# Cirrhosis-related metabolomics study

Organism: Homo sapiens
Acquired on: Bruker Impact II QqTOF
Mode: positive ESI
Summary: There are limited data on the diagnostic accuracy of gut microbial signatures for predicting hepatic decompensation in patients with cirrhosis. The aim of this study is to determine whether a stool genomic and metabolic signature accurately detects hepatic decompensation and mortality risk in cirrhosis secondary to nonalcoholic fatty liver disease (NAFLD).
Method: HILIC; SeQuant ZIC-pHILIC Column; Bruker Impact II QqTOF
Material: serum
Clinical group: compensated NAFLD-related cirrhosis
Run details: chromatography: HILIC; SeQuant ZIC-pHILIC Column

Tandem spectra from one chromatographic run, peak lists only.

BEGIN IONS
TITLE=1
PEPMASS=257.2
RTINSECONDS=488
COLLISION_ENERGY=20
118.1 66
140.1 100
144.1 88
END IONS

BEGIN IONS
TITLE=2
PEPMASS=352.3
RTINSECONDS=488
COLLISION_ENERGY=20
118.1 100
119.1 5
132.1 1
235.2 36
236.2 4
END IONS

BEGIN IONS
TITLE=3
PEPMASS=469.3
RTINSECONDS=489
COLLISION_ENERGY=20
118.1 53
119.1 2
235.2 100
236.2 13
352.3 19
353.3 2
END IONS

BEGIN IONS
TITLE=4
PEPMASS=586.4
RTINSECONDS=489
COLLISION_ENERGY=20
118.1 12
235.2 100
236.2 17
352.3 47
353.3 9
469.3 21
END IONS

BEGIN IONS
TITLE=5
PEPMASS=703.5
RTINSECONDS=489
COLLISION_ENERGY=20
184.1 100
185.1 5
235.2 6
352.3 6
469.3 8
586.4 4
701.6 7
703.6 43
END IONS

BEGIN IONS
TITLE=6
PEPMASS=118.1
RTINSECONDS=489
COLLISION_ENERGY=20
118.1 100
END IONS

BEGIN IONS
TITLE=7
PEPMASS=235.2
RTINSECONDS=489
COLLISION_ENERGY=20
118.1 100
119.1 5
END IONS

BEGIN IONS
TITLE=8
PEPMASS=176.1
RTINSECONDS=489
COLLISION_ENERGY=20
118.1 100
119.1 6
END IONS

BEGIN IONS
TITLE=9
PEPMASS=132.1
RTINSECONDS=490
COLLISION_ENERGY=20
84.1 100
132.1 55
END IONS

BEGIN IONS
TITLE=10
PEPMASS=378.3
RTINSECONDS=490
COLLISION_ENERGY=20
118.1 57
144.1 100
235.2 14
261.2 46
264.3 15
END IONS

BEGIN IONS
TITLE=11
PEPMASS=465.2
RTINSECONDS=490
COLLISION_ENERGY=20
86.1 13
118.1 55
235.1 13
235.2 100
263.1 12
352.3 18
376.2 9
END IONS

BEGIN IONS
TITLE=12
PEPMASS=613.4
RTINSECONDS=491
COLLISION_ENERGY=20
496.4 100
497.4 38
613.4 37
END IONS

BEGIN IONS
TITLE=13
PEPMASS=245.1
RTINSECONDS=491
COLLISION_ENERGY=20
125.0 100
148.0 34
155.1 51
179.1 38
191.1 36
209.1 51
END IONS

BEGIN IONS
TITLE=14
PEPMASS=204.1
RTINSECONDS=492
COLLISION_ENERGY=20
84.0 100
138.1 62
END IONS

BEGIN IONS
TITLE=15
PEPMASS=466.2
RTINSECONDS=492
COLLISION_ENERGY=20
118.1 47
203.1 7
235.2 100
352.3 16
376.2 7
END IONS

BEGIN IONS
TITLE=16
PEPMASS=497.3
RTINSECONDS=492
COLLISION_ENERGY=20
86.1 8
104.1 92
105.1 5
184.1 100
185.1 7
258.1 3
478.3 13
497.4 56
END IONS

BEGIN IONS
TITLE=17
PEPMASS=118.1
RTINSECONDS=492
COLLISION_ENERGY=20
118.1 100
END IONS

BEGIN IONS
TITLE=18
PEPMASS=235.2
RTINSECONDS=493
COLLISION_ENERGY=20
118.1 100
119.1 5
END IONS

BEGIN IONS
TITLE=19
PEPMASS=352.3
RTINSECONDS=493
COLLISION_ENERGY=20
118.1 100
119.1 5
132.1 1
235.2 31
236.2 4
END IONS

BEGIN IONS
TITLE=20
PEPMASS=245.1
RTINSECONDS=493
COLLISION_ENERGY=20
82.0 29
84.0 23
118.1 39
125.0 100
148.0 28
155.1 63
163.1 31
167.1 31
191.1 35
209.1 51
END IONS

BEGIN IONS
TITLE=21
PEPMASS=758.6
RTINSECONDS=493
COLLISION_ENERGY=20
118.1 6
184.1 86
758.6 100
END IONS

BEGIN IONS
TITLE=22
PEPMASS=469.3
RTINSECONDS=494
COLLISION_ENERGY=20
118.1 56
235.2 100
352.3 24
END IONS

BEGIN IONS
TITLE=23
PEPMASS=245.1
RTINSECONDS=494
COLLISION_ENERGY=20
82.0 27
118.1 24
120.0 14
125.0 100
155.1 55
163.1 18
167.1 22
179.1 18
191.1 24
209.1 50
END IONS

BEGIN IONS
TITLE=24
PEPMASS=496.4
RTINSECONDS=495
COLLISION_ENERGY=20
86.1 2
104.1 44
105.1 2
184.1 47
185.1 3
313.3 2
478.3 3
479.3 2
494.3 2
496.3 100
END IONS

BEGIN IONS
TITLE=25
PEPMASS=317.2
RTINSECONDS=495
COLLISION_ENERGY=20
84.1 100
118.1 15
317.2 61
END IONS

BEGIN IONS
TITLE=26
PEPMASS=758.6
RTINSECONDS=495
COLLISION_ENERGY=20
184.1 93
185.1 6
756.6 5
758.6 100
END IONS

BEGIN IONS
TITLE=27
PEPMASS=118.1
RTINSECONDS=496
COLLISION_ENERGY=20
72.1 1
118.1 100
END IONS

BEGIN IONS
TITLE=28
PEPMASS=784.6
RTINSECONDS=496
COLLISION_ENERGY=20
184.1 100
782.6 39
784.6 51
END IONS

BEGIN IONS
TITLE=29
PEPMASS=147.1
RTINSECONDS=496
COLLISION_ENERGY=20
145.1 100
END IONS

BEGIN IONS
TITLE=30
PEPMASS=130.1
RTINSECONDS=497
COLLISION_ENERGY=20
84.1 100
85.1 10
130.1 12
END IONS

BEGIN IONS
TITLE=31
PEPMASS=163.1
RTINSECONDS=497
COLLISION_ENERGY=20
120.1 100
END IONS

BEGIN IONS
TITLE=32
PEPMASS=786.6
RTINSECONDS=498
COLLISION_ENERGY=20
184.1 94
783.6 15
784.6 60
786.6 100
END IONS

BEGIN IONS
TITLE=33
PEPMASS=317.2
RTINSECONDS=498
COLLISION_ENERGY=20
84.1 100
85.1 7
129.1 6
130.1 12
254.2 14
315.2 8
317.2 55
END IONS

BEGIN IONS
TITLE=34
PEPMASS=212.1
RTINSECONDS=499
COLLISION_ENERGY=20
212.1 100
END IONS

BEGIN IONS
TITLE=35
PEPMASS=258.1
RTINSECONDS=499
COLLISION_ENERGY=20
84.0 100
END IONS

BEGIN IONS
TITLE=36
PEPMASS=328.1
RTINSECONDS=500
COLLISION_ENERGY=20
120.1 100
166.1 96
END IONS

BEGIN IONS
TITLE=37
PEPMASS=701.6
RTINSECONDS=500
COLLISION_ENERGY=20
184.1 100
185.1 5
701.6 10
END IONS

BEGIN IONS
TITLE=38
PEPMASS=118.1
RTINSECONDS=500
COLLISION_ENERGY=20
72.1 8
73.1 1
118.1 100
END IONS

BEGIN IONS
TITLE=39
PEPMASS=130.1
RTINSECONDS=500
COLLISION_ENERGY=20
84.1 100
85.1 5
130.1 9
END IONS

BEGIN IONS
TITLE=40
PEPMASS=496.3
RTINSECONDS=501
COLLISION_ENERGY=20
86.1 2
104.1 44
105.1 2
184.1 45
185.1 3
258.1 2
478.3 4
496.3 100
END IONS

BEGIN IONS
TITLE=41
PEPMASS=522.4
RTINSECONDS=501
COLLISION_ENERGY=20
104.1 89
184.1 100
185.1 5
506.4 6
520.3 63
522.4 67
END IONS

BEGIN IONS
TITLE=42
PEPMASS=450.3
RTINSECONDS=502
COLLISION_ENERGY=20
263.2 50
337.3 100
414.3 59
417.2 44
END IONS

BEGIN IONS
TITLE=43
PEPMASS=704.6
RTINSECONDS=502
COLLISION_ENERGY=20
184.1 100
185.1 8
702.6 5
704.6 20
END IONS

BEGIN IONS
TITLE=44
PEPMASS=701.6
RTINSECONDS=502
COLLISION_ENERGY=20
184.1 100
185.1 5
701.6 12
END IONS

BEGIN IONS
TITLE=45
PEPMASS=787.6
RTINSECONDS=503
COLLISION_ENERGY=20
184.1 100
784.6 31
785.6 31
787.6 68
END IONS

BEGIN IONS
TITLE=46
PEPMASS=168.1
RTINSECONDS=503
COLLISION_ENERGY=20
120.1 100
168.1 58
END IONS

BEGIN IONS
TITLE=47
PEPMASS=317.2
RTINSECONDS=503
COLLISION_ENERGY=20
84.1 100
85.1 6
125.1 4
129.1 4
130.1 15
147.1 6
254.2 11
317.2 55
END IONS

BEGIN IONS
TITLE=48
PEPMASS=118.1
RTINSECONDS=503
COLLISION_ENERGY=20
72.1 16
73.1 2
118.1 100
END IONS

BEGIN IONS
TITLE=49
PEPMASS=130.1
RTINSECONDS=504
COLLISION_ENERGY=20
73.1 5
84.1 100
85.1 5
130.1 10
END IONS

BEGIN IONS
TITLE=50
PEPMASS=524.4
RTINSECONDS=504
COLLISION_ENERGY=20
86.1 8
104.1 56
184.1 63
522.4 36
524.4 100
END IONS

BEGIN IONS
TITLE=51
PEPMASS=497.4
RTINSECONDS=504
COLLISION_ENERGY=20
86.1 7
104.1 96
105.1 4
184.1 100
185.1 6
478.3 9
497.4 52
END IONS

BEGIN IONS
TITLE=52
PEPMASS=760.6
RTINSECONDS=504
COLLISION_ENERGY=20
184.1 100
185.1 6
758.6 93
760.6 39
END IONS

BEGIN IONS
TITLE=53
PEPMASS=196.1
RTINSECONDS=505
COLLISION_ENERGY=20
70.1 48
81.0 100
116.1 67
127.0 41
END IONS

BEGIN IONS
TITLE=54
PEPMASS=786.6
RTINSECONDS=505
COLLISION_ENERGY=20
184.1 100
784.6 58
786.6 100
END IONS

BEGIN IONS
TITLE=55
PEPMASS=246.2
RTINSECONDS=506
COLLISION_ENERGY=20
246.2 100
END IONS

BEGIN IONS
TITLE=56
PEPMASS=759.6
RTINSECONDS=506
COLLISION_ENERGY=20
184.1 100
185.1 6
759.6 65
END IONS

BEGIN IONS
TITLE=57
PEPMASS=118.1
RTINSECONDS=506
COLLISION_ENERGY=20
72.1 14
118.1 100
END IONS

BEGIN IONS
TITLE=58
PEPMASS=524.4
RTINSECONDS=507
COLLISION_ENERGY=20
86.1 7
104.1 60
184.1 63
185.1 6
506.4 6
522.4 41
524.4 100
END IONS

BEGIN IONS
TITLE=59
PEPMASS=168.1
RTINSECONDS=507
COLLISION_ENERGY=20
120.1 100
168.1 77
END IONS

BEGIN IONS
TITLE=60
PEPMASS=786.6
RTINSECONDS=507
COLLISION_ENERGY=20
184.1 99
783.6 10
784.6 64
786.6 100
END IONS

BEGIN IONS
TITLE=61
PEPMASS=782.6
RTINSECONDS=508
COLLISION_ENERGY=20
184.1 100
782.6 79
END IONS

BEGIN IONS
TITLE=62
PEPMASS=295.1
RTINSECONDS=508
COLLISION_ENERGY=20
120.1 100
END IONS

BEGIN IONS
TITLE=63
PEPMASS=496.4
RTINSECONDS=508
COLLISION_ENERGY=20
86.1 3
104.1 49
105.1 3
184.1 52
185.1 3
478.3 6
496.3 100
END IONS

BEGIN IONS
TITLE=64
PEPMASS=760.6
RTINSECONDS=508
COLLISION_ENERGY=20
184.1 100
185.1 6
758.6 95
760.6 46
END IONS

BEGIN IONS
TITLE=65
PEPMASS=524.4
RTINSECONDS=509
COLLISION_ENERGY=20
104.1 58
184.1 65
185.1 7
522.4 36
524.4 100
END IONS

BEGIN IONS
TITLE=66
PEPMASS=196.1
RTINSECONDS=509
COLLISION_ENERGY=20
70.1 67
81.0 100
85.0 35
196.1 39
END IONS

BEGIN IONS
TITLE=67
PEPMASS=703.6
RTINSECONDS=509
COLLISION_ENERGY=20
184.1 100
185.1 6
701.6 9
703.6 49
END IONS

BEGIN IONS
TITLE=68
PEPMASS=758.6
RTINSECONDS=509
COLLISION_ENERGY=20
184.1 76
185.1 5
756.6 4
758.6 100
END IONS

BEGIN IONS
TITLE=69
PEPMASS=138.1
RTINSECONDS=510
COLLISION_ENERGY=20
138.1 100
END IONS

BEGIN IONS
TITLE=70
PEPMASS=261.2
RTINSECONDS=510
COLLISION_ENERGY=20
84.0 65
86.1 100
132.1 86
261.2 39
END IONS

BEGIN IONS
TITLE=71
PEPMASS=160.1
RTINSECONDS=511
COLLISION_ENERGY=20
160.1 100
END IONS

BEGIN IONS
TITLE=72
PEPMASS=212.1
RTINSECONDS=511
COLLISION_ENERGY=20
212.1 100
END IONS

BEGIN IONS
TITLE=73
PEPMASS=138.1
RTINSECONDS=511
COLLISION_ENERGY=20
92.1 22
94.1 27
138.1 100
END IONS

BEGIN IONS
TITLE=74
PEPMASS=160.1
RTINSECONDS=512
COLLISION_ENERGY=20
88.1 36
114.1 16
160.1 100
END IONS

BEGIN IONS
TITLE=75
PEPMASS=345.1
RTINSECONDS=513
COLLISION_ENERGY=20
141.0 3
152.1 100
153.1 9
328.1 4
END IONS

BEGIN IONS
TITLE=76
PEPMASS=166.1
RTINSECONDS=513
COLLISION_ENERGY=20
120.1 100
END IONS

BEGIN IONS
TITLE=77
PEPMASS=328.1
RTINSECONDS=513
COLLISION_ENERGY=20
152.1 100
END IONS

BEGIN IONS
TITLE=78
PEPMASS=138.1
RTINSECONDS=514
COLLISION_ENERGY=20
65.0 6
67.1 2
78.0 3
92.1 21
93.1 5
94.1 24
95.1 3
96.0 3
110.1 5
138.1 100
END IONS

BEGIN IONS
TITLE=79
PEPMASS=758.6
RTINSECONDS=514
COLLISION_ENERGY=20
184.1 86
185.1 6
758.6 100
END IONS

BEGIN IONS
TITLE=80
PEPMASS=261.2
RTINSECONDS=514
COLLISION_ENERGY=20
84.0 65
86.1 100
132.1 67
END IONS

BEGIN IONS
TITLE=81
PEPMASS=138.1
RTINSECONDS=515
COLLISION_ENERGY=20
65.0 5
67.1 2
78.0 4
79.0 2
92.1 20
93.1 4
94.1 25
96.0 3
110.1 7
138.1 100
END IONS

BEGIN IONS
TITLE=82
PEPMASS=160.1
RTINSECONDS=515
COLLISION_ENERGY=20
88.1 30
102.1 5
160.1 100
END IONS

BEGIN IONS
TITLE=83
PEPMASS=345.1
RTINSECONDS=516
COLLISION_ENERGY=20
73.0 1
85.0 2
110.1 3
113.0 4
131.0 1
141.0 4
152.1 100
153.1 7
159.0 1
328.1 4
END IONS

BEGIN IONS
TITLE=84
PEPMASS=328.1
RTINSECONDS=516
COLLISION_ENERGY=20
152.1 100
166.1 15
END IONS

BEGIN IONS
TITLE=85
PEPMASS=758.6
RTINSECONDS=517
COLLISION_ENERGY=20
184.1 78
185.1 5
756.6 4
758.6 100
END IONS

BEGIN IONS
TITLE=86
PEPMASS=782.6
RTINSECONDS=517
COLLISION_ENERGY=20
184.1 100
782.6 49
END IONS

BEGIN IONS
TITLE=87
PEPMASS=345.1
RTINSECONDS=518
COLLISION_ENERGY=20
73.0 1
85.0 3
110.1 4
113.0 3
141.0 3
152.1 100
153.1 8
154.1 1
159.0 1
328.1 3
END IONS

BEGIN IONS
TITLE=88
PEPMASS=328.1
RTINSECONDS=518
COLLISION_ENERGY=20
91.1 10
152.1 100
END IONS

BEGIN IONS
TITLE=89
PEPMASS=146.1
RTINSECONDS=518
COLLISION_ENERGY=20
82.1 63
100.1 100
144.1 41
146.1 41
END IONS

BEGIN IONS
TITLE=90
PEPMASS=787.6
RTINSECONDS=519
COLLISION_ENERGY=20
184.1 100
784.6 22
785.6 28
787.6 49
END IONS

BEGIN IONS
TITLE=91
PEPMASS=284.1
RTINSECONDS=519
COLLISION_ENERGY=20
73.0 8
152.1 100
153.1 6
END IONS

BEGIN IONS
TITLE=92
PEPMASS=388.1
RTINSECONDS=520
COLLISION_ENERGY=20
152.1 100
153.1 10
END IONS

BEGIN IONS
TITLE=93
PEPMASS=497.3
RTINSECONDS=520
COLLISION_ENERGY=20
86.1 8
104.1 99
184.1 100
185.1 6
478.3 9
497.4 58
END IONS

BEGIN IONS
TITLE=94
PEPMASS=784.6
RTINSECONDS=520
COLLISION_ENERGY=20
184.1 100
782.6 54
784.6 62
END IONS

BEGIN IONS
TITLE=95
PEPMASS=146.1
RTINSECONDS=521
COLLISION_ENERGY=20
82.1 53
83.1 3
100.1 100
101.1 6
102.1 3
144.1 7
146.1 38
END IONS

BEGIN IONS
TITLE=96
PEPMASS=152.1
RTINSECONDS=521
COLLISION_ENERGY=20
110.1 100
152.1 38
152.1 57
END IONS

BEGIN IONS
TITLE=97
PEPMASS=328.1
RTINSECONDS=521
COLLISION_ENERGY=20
110.1 8
141.0 7
152.1 100
153.1 11
END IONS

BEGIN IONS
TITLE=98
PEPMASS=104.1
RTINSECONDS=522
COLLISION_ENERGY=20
104.1 100
END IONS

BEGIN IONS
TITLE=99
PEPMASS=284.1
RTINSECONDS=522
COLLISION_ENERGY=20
73.0 4
152.1 100
153.1 8
END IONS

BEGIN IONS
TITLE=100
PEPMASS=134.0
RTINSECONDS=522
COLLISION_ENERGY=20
88.0 100
END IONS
